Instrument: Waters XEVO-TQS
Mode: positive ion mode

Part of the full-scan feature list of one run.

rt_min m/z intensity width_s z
0.15 142.908 1.7e7 47 -
0.15 162.888 1.6e7 77 -
0.15 155.524 1.4e7 55 -
0.15 71.820 1.3e7 22 -
0.15 71.884 1.2e7 27 -
0.19 131.508 1.3e7 8 -
0.19 114.857 1.2e7 22 -
0.49 55.681 1.9e7 10 -
0.49 128.498 1.6e7 14 -
0.49 156.420 1.4e7 16 -
0.49 73.934 1.4e7 18 -
0.49 176.849 1.3e7 69 -
0.49 71.756 1.3e7 14 -
0.49 109.158 1.3e7 31 -
0.49 74.062 1.3e7 61 -
0.49 74.190 1.2e7 12 -
0.49 72.076 1.2e7 22 -
0.49 176.913 1.2e7 71 -
0.49 116.138 1.1e7 14 -
0.49 139.321 1.1e7 35 -
0.49 147.326 1.1e7 47 -
0.49 129.459 1.1e7 16 -
0.49 139.257 1.1e7 20 -
0.53 55.616 2.0e7 10 -
0.53 56.257 1.9e7 10 -
0.53 96.349 1.6e7 14 -
0.53 55.552 1.5e7 8 -
0.53 70.027 1.3e7 10 -
0.53 156.484 1.3e7 8 -
0.53 83.412 1.3e7 8 -
0.53 74.126 1.2e7 14 -
0.53 139.001 1.2e7 67 -
0.53 72.140 1.2e7 16 -
0.53 70.091 1.2e7 8 -
0.53 141.819 1.1e7 33 -
0.53 161.607 1.1e7 10 -
0.53 142.844 1.1e7 55 -
0.53 141.371 1.1e7 10 -
0.53 160.006 1.0e7 33 -
0.53 82.644 1.0e7 24 -
0.53 158.854 1.0e7 22 -
0.56 56.193 1.9e7 14 -
0.56 56.321 1.8e7 10 -
0.56 60.420 1.8e7 10 -
0.56 138.489 1.5e7 16 -
0.56 113.448 1.3e7 10 -
0.56 115.114 1.3e7 31 -
0.56 135.031 1.2e7 33 -
0.56 174.095 1.2e7 22 -
0.56 88.087 1.2e7 33 -
0.56 158.918 1.1e7 16 -
0.56 114.921 1.1e7 45 -
0.56 157.637 1.1e7 63 -
0.56 139.193 1.1e7 14 -
0.56 96.477 1.0e7 37 -
0.56 138.873 1.0e7 16 -
0.56 144.252 1.0e7 43 -
0.56 142.972 1.0e7 35 -
0.59 131.444 1.8e7 14 -
0.59 96.413 1.4e7 10 -
0.59 95.004 1.0e7 20 -
0.59 143.932 9.9e6 31 -
0.66 99.743 9.0e6 10 -
0.73 219.177 8.8e6 10 -
0.76 219.241 9.1e6 8 -
0.80 278.602 1.6e7 37 -
0.87 55.681 1.7e7 12 -
0.87 83.348 1.4e7 12 -
0.87 126.449 1.2e7 10 -
0.87 155.395 1.2e7 16 -
0.87 130.548 1.2e7 33 -
0.87 170.893 1.2e7 67 -
0.87 174.095 1.1e7 37 -
0.87 84.757 1.1e7 29 -
0.87 177.425 1.1e7 24 -
0.87 137.144 1.1e7 33 -
0.87 141.371 1.1e7 14 -
0.87 146.878 1.1e7 41 -
0.87 137.016 1.1e7 27 -
0.87 140.794 1.1e7 29 -
0.87 116.202 1.1e7 41 -
0.87 196.828 1.0e7 33 -
0.87 114.986 1.0e7 35 -
0.90 60.420 2.0e7 8 -
0.90 56.193 1.7e7 8 -
0.90 113.448 1.5e7 8 -
0.90 177.233 1.4e7 69 -
0.90 73.934 1.3e7 8 -
0.90 82.003 1.3e7 16 -
0.90 162.632 1.3e7 47 -
0.90 115.242 1.2e7 31 -
0.90 59.331 1.2e7 10 -
0.90 96.541 1.2e7 63 -
0.90 71.884 1.2e7 12 -
0.90 116.330 1.2e7 27 -
0.90 96.413 1.2e7 8 -
0.90 116.266 1.2e7 18 -
0.90 59.459 1.2e7 10 -
0.90 155.459 1.1e7 12 -
0.90 179.602 1.1e7 10 -
0.90 160.455 1.1e7 10 -
0.90 156.996 1.1e7 22 -
0.90 140.410 1.1e7 12 -
0.90 144.188 1.1e7 24 -
0.90 109.222 1.1e7 12 -
0.90 156.420 1.1e7 12 -
0.90 99.359 1.0e7 18 -
0.90 139.065 1.0e7 18 -
0.90 115.946 9.7e6 31 -
0.93 60.484 1.7e7 18 -
0.93 130.420 1.7e7 24 -
0.93 56.257 1.6e7 10 -
0.93 61.381 1.4e7 10 -
0.93 116.394 1.3e7 33 -
0.93 128.498 1.3e7 18 -
0.93 84.821 1.3e7 35 -
0.93 73.998 1.3e7 18 -
0.93 115.050 1.2e7 63 -
0.93 130.484 1.2e7 10 -
0.93 124.976 1.2e7 31 -
0.93 55.552 1.2e7 8 -
0.93 74.126 1.2e7 16 -
0.93 173.967 1.2e7 20 -
0.93 97.438 1.1e7 10 -
0.93 137.464 1.1e7 39 -
0.93 177.361 1.0e7 43 -
0.93 116.138 1.0e7 20 -
0.93 138.809 9.9e6 20 -
0.93 160.391 9.9e6 14 -
0.93 170.829 9.7e6 35 -
0.93 118.060 9.5e6 12 -
0.97 119.468 1.9e7 75 -
0.97 279.626 1.5e7 37 -
0.97 72.140 1.2e7 29 -
0.97 144.124 1.1e7 27 -
0.97 144.060 9.8e6 29 -
1.10 108.901 7.4e6 8 -
1.14 278.538 7.7e6 8 -
1.24 56.065 1.9e7 12 -
1.24 55.681 1.8e7 10 -
1.24 56.257 1.6e7 14 -
1.24 55.616 1.6e7 8 -
1.24 162.824 1.4e7 71 -
1.24 163.400 1.3e7 67 -
1.24 133.301 1.3e7 61 -
1.24 128.498 1.2e7 12 -
1.24 72.012 1.2e7 8 -
1.24 73.869 1.1e7 10 -
1.24 146.238 1.1e7 14 -
1.24 59.331 1.1e7 8 -
1.24 158.405 1.0e7 16 -
1.24 176.785 1.0e7 51 -
1.24 139.257 1.0e7 18 -
1.24 120.557 1.0e7 10 -
1.24 171.085 1.0e7 24 -
1.24 71.948 9.8e6 14 -
1.24 124.848 9.3e6 18 -
1.27 56.193 1.9e7 10 -
1.27 138.489 1.7e7 14 -
1.27 61.381 1.6e7 8 -
1.27 113.448 1.4e7 16 -
1.27 116.458 1.4e7 33 -
1.27 162.760 1.3e7 69 -
1.27 97.438 1.2e7 8 -
1.27 142.972 1.2e7 20 -
1.27 116.330 1.2e7 10 -
1.27 160.327 1.2e7 37 -
1.27 279.626 1.2e7 18 -
1.27 83.348 1.2e7 8 -
1.27 120.941 1.1e7 29 -
1.27 59.395 1.1e7 10 -
1.27 128.755 1.1e7 24 -
1.27 72.076 1.1e7 31 -
1.27 115.114 1.1e7 24 -
1.27 59.011 1.1e7 8 -
1.27 114.153 1.1e7 47 -
1.27 159.110 1.1e7 51 -
1.27 70.155 1.1e7 8 -
1.27 96.477 1.1e7 14 -
1.27 58.883 1.0e7 10 -
1.27 86.038 1.0e7 8 -
1.27 95.580 1.0e7 16 -
1.27 102.177 1.0e7 20 -
1.27 154.819 1.0e7 45 -
1.27 97.694 1.0e7 24 -
1.27 173.839 9.9e6 18 -
1.27 129.331 9.8e6 18 -
1.27 146.814 9.7e6 22 -
1.27 69.899 9.5e6 10 -
1.31 55.873 1.9e7 10 -
1.31 56.129 1.9e7 14 -
1.31 55.809 1.8e7 10 -
1.31 87.511 1.6e7 10 -
1.31 55.745 1.5e7 10 -
1.31 96.413 1.4e7 12 -
1.31 84.373 1.4e7 10 -
1.31 56.321 1.4e7 10 -
1.31 85.205 1.3e7 16 -
1.31 73.934 1.3e7 10 -
1.31 162.696 1.2e7 73 -
